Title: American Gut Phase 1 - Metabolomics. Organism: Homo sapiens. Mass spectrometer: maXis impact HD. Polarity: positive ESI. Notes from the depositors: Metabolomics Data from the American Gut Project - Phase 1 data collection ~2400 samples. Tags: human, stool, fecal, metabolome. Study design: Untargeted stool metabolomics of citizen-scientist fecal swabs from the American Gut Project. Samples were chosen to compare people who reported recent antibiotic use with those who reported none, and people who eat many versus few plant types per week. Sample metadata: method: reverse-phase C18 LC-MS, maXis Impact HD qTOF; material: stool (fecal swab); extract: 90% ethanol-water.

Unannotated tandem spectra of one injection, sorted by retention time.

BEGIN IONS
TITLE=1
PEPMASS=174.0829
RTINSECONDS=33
174.0813 100
130.0884 8
87.0438 7
154.8177 7
128.0713 6
144.1036 5
157.0946 5
END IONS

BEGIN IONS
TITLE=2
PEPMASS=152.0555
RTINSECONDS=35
152.0564 100
135.0305 19
89.0597 11
90.0655 8
109.0518 8
76.0398 4
129.9821 4
97.9888 3
145.0869 3
124.0740 3
130.0865 3
81.0675 3
107.0631 2
128.0457 2
130.1084 2
141.9471 2
128.0194 2
134.0016 2
END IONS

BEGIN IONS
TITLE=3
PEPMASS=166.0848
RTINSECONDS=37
120.0807 100
166.0838 34
84.9585 18
124.0509 15
143.9960 13
120.0454 8
147.1219 8
132.0451 7
142.0954 7
150.0422 7
142.0001 6
87.0419 5
121.9651 5
84.0806 5
140.0178 5
134.0741 4
148.0752 4
131.0441 4
163.0231 4
121.0467 4
121.0891 4
137.0597 4
146.0598 4
125.9887 4
125.0673 3
149.0575 3
142.0577 3
END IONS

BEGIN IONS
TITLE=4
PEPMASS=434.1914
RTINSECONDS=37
434.1883 100
306.1089 10
323.1587 10
358.0759 10
307.1163 9
148.0595 8
154.0683 8
215.1945 8
301.0927 8
252.0187 8
200.9711 8
254.9823 8
284.1333 8
399.9767 7
239.1900 7
293.8905 7
427.1701 7
140.0494 7
174.0117 7
351.1873 7
203.0217 6
234.1136 6
246.1224 6
150.0769 6
281.0726 6
349.1244 6
231.0489 6
241.9920 6
252.0808 6
275.1139 6
278.0437 6
388.0245 6
146.0275 5
292.0510 5
432.2502 5
230.0866 5
END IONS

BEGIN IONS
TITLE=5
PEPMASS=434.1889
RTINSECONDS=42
434.1887 100
169.0987 14
347.1578 9
201.0562 8
323.1521 8
324.1626 8
253.0876 7
406.1772 6
278.0273 6
308.0067 6
159.0587 6
392.1735 6
247.1209 5
249.0254 5
258.0784 5
306.1318 5
127.0849 5
129.1375 5
136.0750 5
186.1253 5
368.4554 5
167.0653 5
249.0910 5
102.0569 5
159.1089 5
347.0705 5
393.1763 5
151.0084 4
269.0403 4
279.0591 4
318.0458 4
189.0556 4
326.1718 4
343.1599 4
154.1058 4
183.1312 4
END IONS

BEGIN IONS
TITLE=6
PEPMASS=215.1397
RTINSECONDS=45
215.1412 100
116.0685 74
154.0477 11
187.9663 9
128.9672 8
208.0744 8
156.9758 8
182.0904 8
114.0879 7
179.0682 7
212.9504 7
196.1376 7
126.9765 6
149.9380 6
190.9738 6
213.1261 6
110.0842 6
136.1139 6
136.0869 6
127.0773 6
157.0547 6
200.0700 5
211.9359 5
169.0698 5
END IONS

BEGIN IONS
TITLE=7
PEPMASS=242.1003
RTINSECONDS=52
242.1005 100
128.0413 14
224.1458 10
85.0548 9
197.1285 9
212.0796 9
98.0698 9
107.0751 9
224.0883 9
121.0475 8
177.1037 8
131.0069 8
197.0828 8
218.0975 8
136.9194 7
139.9801 7
142.0871 7
150.9942 7
89.0592 6
230.9361 6
223.1158 6
124.0570 6
180.0886 6
182.0787 6
226.0715 6
172.9045 6
132.1035 5
162.0034 5
188.9228 5
215.0015 5
125.0567 5
229.9117 4
END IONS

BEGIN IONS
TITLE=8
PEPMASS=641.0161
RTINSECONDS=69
596.4791 100
159.0880 88
554.3815 88
121.1007 85
278.0831 80
146.0573 75
638.7006 75
393.7704 73
224.0093 67
507.9570 67
289.0638 65
458.0700 65
476.1378 65
637.9485 65
425.1683 62
520.8528 62
638.1406 62
186.9162 60
544.0494 58
460.1780 55
157.0887 52
249.0708 52
526.0013 52
493.1810 50
501.1418 50
560.7725 50
602.0198 50
560.1224 48
605.0982 48
639.2556 48
636.9841 45
475.0132 43
498.9547 43
605.2472 43
457.9619 40
END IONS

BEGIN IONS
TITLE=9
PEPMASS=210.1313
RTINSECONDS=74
148.1139 100
210.1329 93
186.0171 78
162.9934 56
175.0060 55
137.1023 53
178.1149 53
96.0816 51
139.0756 51
193.0500 51
187.0224 49
142.9688 47
165.0031 45
205.0379 45
85.1017 44
185.9099 44
103.0297 42
182.9913 40
193.0889 40
187.9133 35
175.1161 31
116.9242 29
END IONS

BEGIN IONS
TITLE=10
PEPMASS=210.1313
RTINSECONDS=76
148.1129 100
135.0905 51
164.0695 45
118.0529 34
208.0173 34
182.0779 32
191.0736 30
187.0286 25
87.0411 23
186.9356 22
END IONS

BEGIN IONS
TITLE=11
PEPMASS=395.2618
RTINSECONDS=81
209.1252 100
210.1331 13
232.0589 12
222.9965 8
296.1001 8
377.0905 8
81.0700 8
209.0559 8
177.1007 7
251.9651 6
290.9798 6
154.9447 6
387.0054 6
133.0097 5
231.0940 5
81.0302 5
243.1187 5
271.1046 5
358.1599 5
138.9587 5
183.0482 5
393.1692 5
234.1219 5
388.8617 5
254.0231 5
336.0753 5
283.9633 4
349.0598 4
95.0847 4
133.0572 4
176.0667 4
354.9649 4
377.6833 4
393.1378 4
292.1329 4
312.9855 4
END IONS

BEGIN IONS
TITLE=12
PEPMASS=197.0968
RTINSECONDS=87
197.0989 100
140.0460 56
151.0764 28
139.0779 25
179.0828 22
91.0566 21
171.0376 21
145.0896 20
111.0687 18
108.0722 18
126.9708 18
83.0500 17
162.9235 15
131.9468 15
172.9511 14
END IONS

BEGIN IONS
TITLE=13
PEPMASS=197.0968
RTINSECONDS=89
197.0958 100
172.9847 15
180.0667 11
179.0932 10
134.9795 9
175.1174 9
155.9806 8
140.0429 7
162.9303 7
81.0699 6
151.0274 6
END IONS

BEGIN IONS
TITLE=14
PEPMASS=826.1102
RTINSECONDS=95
622.0307 100
188.0680 24
205.1026 21
427.0139 9
558.0110 9
540.0101 8
568.1055 8
334.9526 7
457.9868 7
633.5724 7
225.1642 7
663.8500 7
165.0227 7
752.9149 6
623.0486 6
172.9848 6
285.9504 6
296.9760 6
127.0593 6
701.6067 6
515.5641 5
120.0153 5
415.9645 5
333.9523 5
424.3480 5
196.0973 5
451.8652 5
203.0345 5
309.0311 5
465.1973 5
189.0708 4
206.0973 4
266.9276 4
597.5220 4
626.8308 4
353.9490 4
END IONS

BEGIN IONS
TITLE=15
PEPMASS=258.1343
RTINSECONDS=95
258.1348 100
240.1214 16
142.0851 12
162.0955 11
128.9862 10
163.0941 10
116.0728 9
84.0771 9
107.0527 9
208.0888 9
174.0456 8
236.0899 8
101.0591 8
142.0574 7
127.0426 7
181.0838 7
134.0971 7
241.2387 7
160.0297 6
215.9216 6
231.0764 6
242.8706 6
241.7286 6
215.0006 5
212.0535 5
END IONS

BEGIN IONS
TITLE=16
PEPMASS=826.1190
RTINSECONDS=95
622.0272 100
205.0979 35
188.0706 31
623.0247 20
540.0029 13
221.1098 7
393.9579 7
445.0592 6
761.3834 6
207.1427 5
381.0777 5
799.9136 5
185.9569 5
466.8069 5
542.9498 5
588.5693 5
624.0294 5
653.4611 5
189.0800 5
260.0440 5
247.9239 5
476.0003 5
357.9005 4
509.9922 4
332.9495 4
636.5580 4
708.6126 4
416.9502 4
541.7006 4
371.0045 4
502.9934 4
531.9290 4
541.5695 4
292.9305 4
601.8718 4
734.9186 4
END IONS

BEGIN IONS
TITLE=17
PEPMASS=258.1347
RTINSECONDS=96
258.1336 100
142.0859 16
198.1128 14
135.0770 13
162.0880 12
246.9576 12
248.0381 11
196.0976 11
236.1347 9
86.0971 9
142.1645 9
157.1321 9
212.9164 8
214.0541 8
175.0374 8
213.0939 8
91.0551 7
116.0671 7
117.0675 7
183.0561 7
243.0530 7
138.0229 6
248.0843 6
166.0870 6
249.0838 6
180.0981 6
132.1021 6
136.0841 6
195.0215 6
148.0448 5
198.0814 5
197.0988 5
230.0704 4
END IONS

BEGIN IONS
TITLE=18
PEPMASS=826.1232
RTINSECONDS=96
622.0298 100
188.0726 31
205.0938 19
206.0959 12
540.0096 12
146.0590 10
623.0275 9
502.1397 8
172.0548 7
623.0778 7
465.9888 7
254.9345 6
245.9407 6
162.9630 6
189.0733 6
203.0499 6
353.9091 6
619.5004 6
327.1293 6
513.4319 6
670.8348 6
212.9151 5
526.1073 5
583.1237 5
756.7617 5
624.0144 5
647.5226 5
290.9142 5
620.2335 5
167.9830 5
385.8048 5
549.0775 5
295.0848 4
334.9537 4
516.9937 4
699.7106 4
END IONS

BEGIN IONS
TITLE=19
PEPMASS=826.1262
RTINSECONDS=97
622.0245 100
188.0716 29
205.0947 25
623.0233 14
206.1026 10
475.9808 8
477.9954 8
170.0998 7
747.0367 6
539.9816 6
119.0676 6
686.0704 6
662.3828 5
580.9542 5
480.0352 5
651.9466 5
393.9746 5
792.1441 5
323.8741 4
497.4773 4
539.2288 4
246.9275 4
438.8920 4
624.0627 4
186.9617 4
287.9501 4
567.4862 4
695.0148 4
371.9720 4
558.0153 4
719.0015 4
653.6352 4
746.9299 4
189.0743 4
381.0634 4
428.9543 4
END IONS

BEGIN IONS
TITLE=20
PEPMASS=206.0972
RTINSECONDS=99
188.0704 100
146.0597 43
189.0741 20
144.0789 15
118.0652 14
159.0924 8
147.0612 6
170.0580 5
130.0649 5
143.0725 5
132.0807 4
206.0963 4
119.0630 3
117.0580 3
160.0942 3
142.0610 2
117.8518 2
135.0805 2
END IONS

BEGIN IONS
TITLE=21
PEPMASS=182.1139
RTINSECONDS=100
159.9690 100
141.9590 56
97.9669 48
113.9644 26
131.9753 26
111.9464 13
176.9825 12
159.0849 11
95.9747 10
115.9753 10
158.0944 9
139.9630 9
127.0419 9
125.9634 8
108.0870 8
151.0545 7
135.0946 7
124.0478 6
140.1026 5
177.9877 5
END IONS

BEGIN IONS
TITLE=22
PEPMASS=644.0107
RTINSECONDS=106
644.0085 100
602.0238 13
149.9586 9
581.8978 7
513.4443 6
598.9620 6
601.9214 5
109.0273 5
224.0737 5
325.9855 5
563.4861 5
583.0425 5
155.0466 5
222.0208 5
389.1981 5
271.9247 5
282.8204 5
478.1683 5
571.0164 5
285.0695 5
552.9950 4
398.0983 4
465.0349 4
601.9559 4
604.9116 4
622.0431 4
276.1538 4
348.9934 4
402.0909 4
546.9983 4
581.0738 4
620.3468 4
629.9455 4
640.9813 4
212.9953 4
588.0272 4
END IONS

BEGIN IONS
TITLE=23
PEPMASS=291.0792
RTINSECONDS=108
289.0878 100
291.0814 34
231.0851 11
115.0063 11
194.0833 11
265.0973 10
289.1862 10
209.1255 9
249.0312 9
276.1451 9
247.1438 9
132.0673 8
248.1091 8
271.7902 8
174.9077 8
202.0326 8
244.1705 7
131.1135 7
202.0896 7
245.0742 7
192.1209 7
199.0870 7
221.0692 7
144.1008 7
217.0555 7
259.0085 7
237.0209 6
221.1258 6
240.1261 6
265.9647 6
178.9669 6
245.8777 6
251.0647 6
259.9561 6
276.0945 6
136.0845 6
END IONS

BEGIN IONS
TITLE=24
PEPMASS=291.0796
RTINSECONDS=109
289.0890 100
291.0838 55
231.0867 8
132.0611 6
222.0216 6
265.0971 6
133.0540 5
116.0654 5
221.0132 4
204.0124 4
230.0808 4
147.0382 4
223.0094 4
268.8943 4
159.0311 4
211.0608 4
131.0507 4
152.0692 4
163.0274 4
187.1265 4
211.0386 4
226.0453 4
101.9479 4
198.0850 4
142.0709 4
200.9534 3
246.8566 3
274.0652 3
96.0318 3
133.0126 3
252.9709 3
271.1833 3
107.0831 3
221.0701 3
231.1543 3
245.9858 3
END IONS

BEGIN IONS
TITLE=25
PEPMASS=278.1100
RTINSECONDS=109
276.1137 100
231.1209 9
237.9153 8
275.1085 8
165.8974 7
200.0701 7
262.0942 6
146.0900 6
211.9339 6
243.0698 6
81.0719 6
91.0525 6
151.0489 6
158.0835 6
198.0812 6
206.2205 6
245.0897 6
152.0908 6
259.1418 6
276.1599 6
219.0423 5
221.1284 5
249.0031 5
261.0764 5
130.0488 5
177.0442 5
196.0753 5
133.0732 5
236.1767 5
139.0371 5
136.0606 4
219.1644 4
189.2162 4
207.0258 4
274.9296 4
132.0794 4
END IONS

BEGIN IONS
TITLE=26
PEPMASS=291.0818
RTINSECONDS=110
289.0893 100
291.0833 33
231.0846 6
177.0429 4
245.0578 3
195.0546 3
160.9884 2
208.0682 2
230.1184 2
END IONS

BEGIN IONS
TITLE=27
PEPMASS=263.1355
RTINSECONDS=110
261.1301 100
263.1359 39
179.0813 2
244.0851 2
END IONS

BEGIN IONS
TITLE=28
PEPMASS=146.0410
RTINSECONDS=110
146.0422 100
126.0437 81
121.9670 36
133.0332 27
116.9661 26
123.9650 26
113.0393 19
135.0444 17
119.9723 16
131.9585 14
125.9578 13
134.0308 13
120.0268 13
82.9801 12
135.9483 11
129.1365 10
121.0486 9
87.1029 8
100.0744 8
END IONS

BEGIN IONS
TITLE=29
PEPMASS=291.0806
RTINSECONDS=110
289.0885 100
291.0833 66
231.0803 6
249.0421 5
247.0858 4
232.0916 3
133.0129 3
204.0050 3
200.0079 3
177.0401 3
219.0269 3
155.9742 3
177.0292 3
184.0315 3
84.0855 3
108.0570 2
233.0692 2
128.0643 2
134.9740 2
216.1147 2
117.9641 2
266.9557 2
285.0116 2
204.0561 2
287.0075 2
END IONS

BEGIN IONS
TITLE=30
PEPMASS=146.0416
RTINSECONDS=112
146.0412 100
126.0450 19
134.0291 13
123.9624 9
104.0293 8
113.0367 8
133.0365 8
133.9798 7
89.9908 7
90.9466 7
122.0401 6
121.9674 6
119.0012 5
125.0244 5
90.9621 4
142.9853 4
115.0061 4
127.0591 4
128.1094 4
133.0171 4
89.0575 4
116.9642 4
114.9622 3
84.9587 3
117.0355 3
131.9501 3
134.9676 3
139.0550 3
114.9457 2
119.9749 2
END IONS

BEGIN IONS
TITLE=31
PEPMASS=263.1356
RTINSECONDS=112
261.1306 100
263.1347 44
159.0919 3
END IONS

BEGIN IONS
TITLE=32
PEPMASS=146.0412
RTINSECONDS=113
146.0414 100
126.0427 62
121.9685 17
113.0393 15
133.0315 14
118.9417 13
115.0052 11
108.0335 8
134.0265 8
123.9634 7
134.9771 5
121.0229 5
142.0374 5
111.0121 5
103.0415 4
117.0561 4
131.9641 4
114.9697 4
102.0150 4
116.9670 4
128.9422 4
84.9594 4
120.0215 4
130.0663 4
135.0466 4
103.9574 3
125.0255 3
END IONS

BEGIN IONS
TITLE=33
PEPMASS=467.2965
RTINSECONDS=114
229.1548 100
116.0697 20
230.1604 16
425.0017 7
386.9507 6
117.0779 6
430.1853 6
415.0930 5
120.0736 5
310.1366 5
315.0701 5
331.0172 5
401.9962 5
246.9760 4
426.9423 4
140.9560 4
319.6634 4
352.0091 4
407.9279 4
325.1696 4
458.1370 4
383.0224 4
460.9711 4
213.1236 4
329.1675 4
178.0861 3
201.0135 3
176.0451 3
245.1159 3
250.1151 3
295.1084 3
465.1920 3
256.0682 3
279.1060 3
168.0626 3
305.3270 3
END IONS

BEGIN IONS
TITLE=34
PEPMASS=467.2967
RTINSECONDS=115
229.1535 100
86.0950 13
116.0684 12
239.1513 7
307.0477 7
332.0274 6
99.8586 5
218.1557 5
198.9700 5
351.2061 5
445.5309 5
234.0654 5
226.0773 4
419.0268 4
185.1640 4
294.0646 4
379.1191 4
444.1010 4
465.0948 4
465.3248 4
230.1622 4
393.1578 4
227.0889 4
305.0537 4
370.9247 4
377.0429 4
126.0882 4
229.1112 4
424.0915 4
306.8976 3
465.1476 3
145.9711 3
200.1058 3
214.1133 3
184.0568 3
231.1336 3
END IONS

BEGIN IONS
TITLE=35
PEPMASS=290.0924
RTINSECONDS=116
290.0921 100
231.0833 17
232.0848 4
END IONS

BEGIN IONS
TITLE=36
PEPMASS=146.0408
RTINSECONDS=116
146.0393 100
126.0422 89
123.9644 37
134.9702 35
117.0431 23
114.9727 20
134.0286 20
131.9620 19
133.0345 17
100.0737 17
119.0368 16
110.9681 14
120.0255 13
121.9623 13
122.0383 13
124.0177 12
129.1047 11
98.9855 11
119.9763 10
132.0439 10
114.9472 10
106.0075 8
END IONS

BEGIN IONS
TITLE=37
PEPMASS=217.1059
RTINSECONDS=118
217.1023 100
182.1148 12
163.0388 11
151.0721 11
172.9527 10
128.0464 10
132.9467 10
147.9641 10
165.0697 9
90.0577 9
128.0731 9
128.9813 9
155.0965 9
158.0810 8
160.0575 8
172.1366 8
184.0131 8
198.1139 7
129.0987 7
151.9325 6
194.9460 6
154.9296 6
97.0649 6
154.1187 5
END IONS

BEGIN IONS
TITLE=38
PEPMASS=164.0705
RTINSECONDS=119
164.0730 100
136.0737 51
131.0479 10
140.0510 9
145.9203 8
103.0281 7
113.9608 5
123.0769 4
END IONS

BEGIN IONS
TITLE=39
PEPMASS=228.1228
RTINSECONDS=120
116.0712 100
86.0950 81
228.1261 60
180.1024 11
163.9418 10
192.1102 9
211.1058 7
217.1255 6
117.0720 6
133.0256 6
166.0706 6
124.9672 6
143.9593 6
135.0822 5
181.0856 5
193.9780 5
185.0811 5
215.0556 5
154.9656 4
167.0710 4
181.9479 4
186.9529 4
145.9298 4
132.1359 4
187.9543 4
146.0400 4
152.0138 4
155.9729 4
123.0821 3
156.0058 3
171.0158 3
196.0573 3
172.0599 3
END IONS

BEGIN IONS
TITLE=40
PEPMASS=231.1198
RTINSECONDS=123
231.1220 100
175.1409 9
136.9497 9
144.0594 8
165.0367 7
213.1259 7
222.1268 7
146.0602 7
84.0443 7
84.0791 6
183.0901 6
177.9539 6
141.0880 6
117.0723 6
84.9569 5
176.9436 5
197.0052 5
228.1001 5
195.0674 5
155.9764 5
107.9481 5
212.1186 5
143.1156 4
158.1154 4
END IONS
